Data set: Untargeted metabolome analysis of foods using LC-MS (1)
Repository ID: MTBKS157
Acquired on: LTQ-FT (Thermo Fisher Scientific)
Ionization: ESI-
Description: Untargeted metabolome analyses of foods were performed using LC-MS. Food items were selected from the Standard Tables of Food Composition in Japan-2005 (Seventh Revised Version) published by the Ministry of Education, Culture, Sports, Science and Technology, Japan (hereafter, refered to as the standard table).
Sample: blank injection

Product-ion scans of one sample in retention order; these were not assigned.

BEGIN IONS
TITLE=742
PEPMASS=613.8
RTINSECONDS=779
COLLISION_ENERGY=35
565.8 100
591.0 78
577.2 47
590.0 36
582.8 30
581.4 24
605.3 22
595.8 21
567.2 16
523.4 12
597.0 9
569.3 9
582.1 8
578.2 7
END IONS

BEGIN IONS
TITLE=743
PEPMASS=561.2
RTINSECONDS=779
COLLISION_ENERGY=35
542.3 100
538.3 62
543.1 58
499.0 44
551.9 40
543.9 26
544.7 16
501.8 15
513.0 13
492.9 11
468.8 10
470.8 7
END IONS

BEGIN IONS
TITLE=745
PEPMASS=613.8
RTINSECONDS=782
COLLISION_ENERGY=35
590.3 100
596.5 97
595.7 48
567.9 34
567.2 33
549.3 21
439.2 19
468.0 18
591.0 18
END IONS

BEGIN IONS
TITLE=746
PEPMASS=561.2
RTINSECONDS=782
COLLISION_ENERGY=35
543.9 100
552.1 87
537.5 47
561.4 47
538.6 41
552.7 20
514.4 16
542.6 15
546.2 13
534.0 9
END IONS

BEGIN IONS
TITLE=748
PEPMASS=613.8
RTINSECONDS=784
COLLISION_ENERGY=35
590.7 100
595.7 86
581.1 81
605.0 70
596.6 47
613.4 42
550.1 12
284.3 10
567.9 10
END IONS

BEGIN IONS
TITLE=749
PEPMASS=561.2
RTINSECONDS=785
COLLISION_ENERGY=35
542.7 100
551.6 72
515.0 59
516.3 31
552.4 23
530.9 13
529.4 13
160.0 13
506.8 12
191.1 7
538.7 6
END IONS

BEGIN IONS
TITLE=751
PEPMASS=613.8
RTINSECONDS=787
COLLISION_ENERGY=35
552.2 100
568.0 79
567.1 78
576.6 71
587.3 70
595.6 68
485.6 36
566.4 30
590.3 28
569.8 16
608.6 14
END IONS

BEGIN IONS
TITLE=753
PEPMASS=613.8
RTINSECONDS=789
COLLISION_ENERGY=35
592.8 100
610.6 83
567.5 64
595.6 61
590.4 42
570.0 41
540.9 16
489.5 15
588.6 14
570.7 14
466.8 10
471.0 9
596.7 8
542.1 7
END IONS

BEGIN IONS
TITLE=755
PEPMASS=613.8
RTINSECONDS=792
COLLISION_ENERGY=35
567.2 100
584.6 90
541.4 73
523.9 71
567.9 49
556.4 47
479.5 37
551.9 29
544.7 28
590.3 23
582.4 18
581.4 18
443.5 17
END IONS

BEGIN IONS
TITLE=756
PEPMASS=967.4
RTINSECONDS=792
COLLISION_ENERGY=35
881.1 100
921.6 33
END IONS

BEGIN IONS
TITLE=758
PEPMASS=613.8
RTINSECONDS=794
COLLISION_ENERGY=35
590.8 100
562.8 16
467.6 9
598.7 9
585.9 6
568.1 6
597.9 5
594.9 4
END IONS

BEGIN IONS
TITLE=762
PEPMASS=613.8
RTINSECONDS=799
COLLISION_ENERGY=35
605.3 100
613.5 59
582.8 35
563.8 29
595.7 25
569.8 22
581.8 17
579.6 16
567.7 11
552.0 10
END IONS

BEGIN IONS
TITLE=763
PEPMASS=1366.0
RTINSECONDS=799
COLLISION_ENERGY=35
1205.9 100
END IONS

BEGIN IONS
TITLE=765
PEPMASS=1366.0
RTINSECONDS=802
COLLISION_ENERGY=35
1106.0 100
END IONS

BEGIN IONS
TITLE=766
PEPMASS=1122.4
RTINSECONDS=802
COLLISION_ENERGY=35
1097.1 100
END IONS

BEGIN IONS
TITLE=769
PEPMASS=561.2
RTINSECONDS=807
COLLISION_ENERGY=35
538.8 100
552.4 74
537.8 52
515.2 51
470.8 39
473.0 36
543.7 33
523.6 29
497.9 24
542.9 23
443.0 21
506.3 21
516.7 13
493.7 11
471.7 10
508.1 8
END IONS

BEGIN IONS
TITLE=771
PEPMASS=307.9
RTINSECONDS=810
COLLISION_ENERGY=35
263.8 100
261.9 4
290.0 4
219.9 4
217.8 4
280.3 2
179.0 2
222.2 2
261.1 1
308.1 1
239.9 1
END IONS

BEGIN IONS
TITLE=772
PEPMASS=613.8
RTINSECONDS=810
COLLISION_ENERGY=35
467.8 100
595.6 76
568.1 62
317.3 62
575.5 56
569.2 55
523.7 44
340.6 26
582.4 26
599.8 17
507.5 17
584.2 16
570.2 14
END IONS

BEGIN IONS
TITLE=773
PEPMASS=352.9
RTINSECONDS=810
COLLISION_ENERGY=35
262.8 100
264.9 41
308.9 31
191.0 10
334.8 7
218.9 7
306.3 3
329.4 2
183.1 2
294.8 2
280.8 2
257.2 1
304.2 1
335.6 1
END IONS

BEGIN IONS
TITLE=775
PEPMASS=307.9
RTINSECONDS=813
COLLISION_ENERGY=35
263.9 100
217.9 3
262.0 3
289.9 3
235.8 2
289.1 1
END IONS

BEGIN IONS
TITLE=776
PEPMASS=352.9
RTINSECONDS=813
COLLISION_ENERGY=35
262.9 100
264.9 34
308.9 26
191.0 7
307.0 6
218.9 4
280.7 4
343.9 2
234.9 2
284.8 1
255.2 1
END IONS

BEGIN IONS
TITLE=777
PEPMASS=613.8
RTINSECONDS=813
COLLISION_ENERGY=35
590.6 100
523.6 77
467.9 77
551.6 63
526.0 52
525.3 52
497.7 50
584.5 35
568.1 30
575.8 27
509.5 25
598.9 23
537.2 18
591.4 16
481.6 16
512.8 15
305.9 14
541.5 13
572.1 12
605.0 12
556.9 12
478.8 9
581.3 8
583.0 8
567.4 6
END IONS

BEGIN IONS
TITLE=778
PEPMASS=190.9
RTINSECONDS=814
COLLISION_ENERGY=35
146.8 100
END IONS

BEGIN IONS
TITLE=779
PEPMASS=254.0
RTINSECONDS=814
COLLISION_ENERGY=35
207.1 100
236.0 57
208.1 56
223.9 14
209.9 12
208.8 9
206.1 5
225.3 5
235.0 5
191.9 4
238.2 4
234.3 4
237.1 3
210.9 2
233.2 2
179.9 2
END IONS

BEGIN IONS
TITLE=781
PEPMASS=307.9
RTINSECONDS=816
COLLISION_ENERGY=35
263.9 100
261.0 5
217.6 2
219.1 2
289.9 2
246.0 2
219.8 1
262.1 1
END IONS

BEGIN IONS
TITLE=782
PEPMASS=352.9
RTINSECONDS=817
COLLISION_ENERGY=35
262.9 100
308.9 38
306.9 15
264.9 13
218.9 10
281.0 3
344.5 2
314.9 2
324.8 2
260.9 2
334.9 1
211.0 1
109.1 1
END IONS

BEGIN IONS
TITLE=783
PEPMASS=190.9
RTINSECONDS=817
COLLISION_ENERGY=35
146.9 100
173.2 1
END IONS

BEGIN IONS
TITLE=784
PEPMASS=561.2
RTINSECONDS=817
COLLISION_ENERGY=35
538.6 100
499.2 90
541.8 74
516.7 54
542.8 49
471.1 41
537.7 37
515.8 32
517.6 18
502.9 17
508.1 17
499.9 16
496.9 14
371.4 14
427.5 12
END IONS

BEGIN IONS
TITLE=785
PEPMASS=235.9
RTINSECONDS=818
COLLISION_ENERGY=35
191.9 100
145.9 86
221.0 45
147.8 9
217.9 4
165.0 1
172.2 1
207.2 1
173.9 1
END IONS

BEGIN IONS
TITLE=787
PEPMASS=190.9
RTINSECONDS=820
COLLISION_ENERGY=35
146.8 100
END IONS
